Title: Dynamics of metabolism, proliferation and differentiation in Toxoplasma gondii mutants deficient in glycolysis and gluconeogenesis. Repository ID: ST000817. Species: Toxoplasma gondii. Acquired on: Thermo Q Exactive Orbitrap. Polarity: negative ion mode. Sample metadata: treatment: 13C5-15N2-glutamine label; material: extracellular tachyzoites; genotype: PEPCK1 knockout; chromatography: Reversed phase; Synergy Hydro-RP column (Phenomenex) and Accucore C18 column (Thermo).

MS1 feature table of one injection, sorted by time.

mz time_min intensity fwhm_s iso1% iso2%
215.075 14.95 1.2e5 3 - -
263.165 14.95 6.4e4 4 - -
311.222 14.96 1.9e5 62 - -
719.227 14.96 7.8e4 2 74 -
576.972 14.96 7.3e4 5 - -
217.071 14.96 6.8e4 5 - -
614.360 14.99 2.3e5 3 28 -
423.099 14.99 2.3e5 18 23 -
617.294 14.99 1.7e5 12 - -
472.138 14.99 9.0e4 19 - -
655.436 14.99 6.2e4 2 - -
264.836 14.99 2.3e5 3 - -
266.833 14.99 1.4e5 3 - -
547.285 14.99 9.9e4 5 - -
262.839 15.00 1.4e5 2 - -
776.452 15.00 8.0e4 5 - -
255.160 15.00 7.5e4 2 - -
618.298 15.00 6.6e4 7 - -
585.291 15.00 6.3e4 4 - -
360.973 15.00 1.9e5 4 - -
480.299 15.00 1.3e5 4 - -
397.987 15.00 1.1e5 3 - -
406.309 15.00 8.6e4 3 - -
430.957 15.00 7.5e4 3 - -
405.154 15.00 6.2e4 9 - -
428.960 15.01 2.6e5 3 - -
426.963 15.01 2.3e5 3 - -
358.976 15.01 2.2e5 3 - -
423.295 15.01 7.1e4 18 - -
348.947 15.01 6.9e4 3 - -
362.970 15.01 6.5e4 3 - -
312.970 15.01 3.4e5 3 12 86
316.964 15.01 8.0e4 2 - -
221.154 15.01 7.4e4 5 - -
530.966 15.01 6.2e4 3 - -
247.170 15.02 1.9e5 3 - -
399.983 15.02 1.1e5 3 - -
350.944 15.02 1.2e5 3 - -
416.338 15.03 1.3e5 4 - -
404.151 15.04 2.2e5 39 - -
356.114 15.04 1.5e5 42 - -
253.144 15.04 6.9e4 10 - -
341.233 15.06 7.5e4 1 - -
185.961 15.06 6.7e4 16 - -
130.050 15.06 6.4e4 5 - -
275.113 15.06 6.1e4 3 - -
333.135 15.07 1.5e5 13 - -
503.341 15.07 8.1e4 8 - -
809.506 15.08 6.1e4 5 - -
434.131 15.09 1.2e5 24 - -
141.966 15.11 9.9e4 7 - -
595.966 15.11 1.3e5 14 - -
361.998 15.12 3.0e5 7 14 -
141.091 15.12 1.3e5 7 - -
301.127 15.13 8.9e4 4 - -
365.231 15.13 7.7e4 4 - -
596.334 15.14 2.3e5 4 47 -
333.220 15.14 6.3e4 3 - -
172.957 15.15 6.9e4 9 - -
568.351 15.16 3.4e5 9 - -
371.236 15.16 1.6e5 32 - -
703.324 15.16 8.9e4 5 - -
579.341 15.16 7.8e4 2 - -
530.302 15.16 1.5e5 8 - -
283.191 15.16 1.1e5 58 - -
506.324 15.16 8.5e4 4 - -
608.318 15.17 1.1e5 10 - -
626.384 15.17 8.2e4 2 - -
341.233 15.17 6.1e4 4 - -
230.154 15.17 2.2e5 3 21 -
494.241 15.17 9.8e4 6 - -
818.500 15.18 2.9e5 6 - -
624.304 15.18 2.8e5 8 30 -
605.357 15.18 2.5e5 7 33 -
381.276 15.18 2.0e5 9 - -
764.544 15.18 1.3e5 3 42 -
369.142 15.18 9.8e4 4 - -
638.276 15.18 9.3e4 7 - -
614.275 15.18 8.4e4 6 - -
734.443 15.18 6.2e4 5 - -
558.313 15.18 3.0e5 9 - -
577.466 15.18 2.4e5 4 39 -
343.121 15.18 1.5e5 4 - -
616.361 15.18 1.1e5 5 - -
563.338 15.18 7.1e4 3 - -
572.258 15.18 7.0e4 6 - -
257.212 15.18 6.2e4 6 - -
301.155 15.19 2.3e5 3 - -
504.270 15.19 2.1e5 6 - -
447.158 15.19 1.1e5 2 - -
577.345 15.19 8.6e4 2 - -
350.194 15.19 8.6e4 4 - -
583.336 15.19 6.9e4 7 - -
326.118 15.19 6.0e4 3 - -
379.171 15.19 3.0e5 4 20 -
289.202 15.19 1.8e5 3 - -
770.308 15.19 9.9e4 4 - -
279.173 15.19 9.8e4 2 - -
303.152 15.20 6.8e4 2 - -
683.274 15.20 1.1e5 3 - -
448.258 15.20 9.2e4 3 - -
631.423 15.20 6.6e4 4 - -
569.355 15.20 6.1e4 6 - -
423.294 15.20 6.0e4 4 - -
559.318 15.20 1.2e5 4 - -
325.274 15.20 9.9e4 4 - -
505.274 15.20 8.3e4 4 - -
438.299 15.20 8.3e4 5 - -
618.377 15.20 6.4e4 6 - -
309.207 15.20 6.3e4 1 - -
289.129 15.20 6.2e4 7 - -
702.321 15.21 1.9e5 8 - -
819.503 15.21 1.2e5 7 - -
692.292 15.21 1.1e5 7 - -
886.487 15.21 7.8e4 3 - -
673.345 15.22 7.0e4 7 - -
416.338 15.23 1.5e5 3 29 -
406.309 15.23 1.1e5 3 - -
626.302 15.23 1.0e5 7 - -
267.196 15.23 6.0e4 1 - -
239.165 15.24 6.6e4 4 - -
164.034 15.24 6.0e4 3 - -
419.282 15.24 3.1e5 6 - -
315.171 15.24 2.0e5 2 - -
346.144 15.24 2.0e5 3 27 -
381.264 15.24 1.6e5 28 - -
333.262 15.24 8.1e4 2 - -
309.170 15.24 7.1e4 2 - -
437.070 15.24 7.1e4 11 - -
396.258 15.24 6.3e4 3 - -
355.958 15.29 7.0e4 15 - -
213.149 15.29 7.0e4 14 - -
132.922 15.29 2.3e5 14 - -
429.192 15.29 1.1e5 4 - -
574.957 15.29 9.3e4 12 - -
397.181 15.30 9.1e4 4 - -
120.995 15.30 7.0e4 3 - -
129.018 15.31 3.0e5 7 - -
405.154 15.32 6.1e4 7 - -
697.290 15.32 7.7e4 3 - -
433.140 15.33 1.1e5 2 - -
287.971 15.33 9.7e4 10 - -
337.199 15.34 9.4e4 3 - -
459.333 15.35 9.6e4 4 - -
433.188 15.35 8.2e4 10 - -
374.906 15.35 6.9e4 9 - -
407.291 15.35 6.9e4 2 - -
449.303 15.36 1.2e5 2 - -
393.277 15.36 8.5e4 2 - -
463.302 15.37 1.7e5 9 - -
219.086 15.38 7.9e4 11 - -
416.283 15.38 8.3e4 7 - -
352.210 15.40 7.3e4 2 - -
198.896 15.41 1.7e5 5 - -
506.288 15.41 1.5e5 5 - -
431.192 15.41 1.4e5 4 - -
200.892 15.41 1.3e5 1 - -
177.018 15.41 8.5e4 8 - -
668.414 15.41 8.5e4 7 - -
839.484 15.41 8.0e4 3 - -
320.199 15.41 8.0e4 3 - -
367.244 15.41 7.6e4 2 - -
196.024 15.41 6.9e4 5 - -
629.406 15.41 6.2e4 8 - -
209.081 15.41 6.5e4 5 - -
277.184 15.41 1.1e5 5 - -
485.282 15.42 2.8e5 57 32 -
859.688 15.42 2.2e5 5 42 -
771.496 15.42 2.1e5 6 27 -
796.511 15.42 1.8e5 4 41 -
838.481 15.42 1.6e5 3 - -
756.479 15.42 1.4e5 6 74 -
810.528 15.42 1.3e5 5 - -
762.464 15.42 1.1e5 5 - -
798.526 15.42 9.9e4 2 - -
393.277 15.42 9.8e4 4 - -
745.503 15.42 8.7e4 2 - -
717.471 15.42 8.3e4 5 - -
464.314 15.42 8.1e4 9 - -
847.645 15.42 7.8e4 2 - -
332.252 15.42 7.3e4 1 - -
719.533 15.42 7.2e4 5 - -
723.423 15.42 7.1e4 2 - -
341.233 15.42 7.1e4 8 - -
656.574 15.42 7.1e4 3 - -
887.563 15.42 6.9e4 1 - -
329.152 15.42 6.8e4 3 - -
794.547 15.42 6.6e4 3 - -
722.372 15.42 6.6e4 3 - -
906.469 15.42 6.5e4 5 - -
806.586 15.42 6.3e4 4 - -
429.324 15.42 6.2e4 3 - -
677.495 15.42 6.2e4 5 - -
779.561 15.42 6.1e4 3 - -
705.382 15.42 2.5e5 26 - -
705.516 15.42 1.6e5 6 - -
618.378 15.42 1.0e5 7 - -
732.544 15.42 9.5e4 7 - -
616.362 15.42 6.9e4 8 - -
377.272 15.43 2.3e5 26 23 -
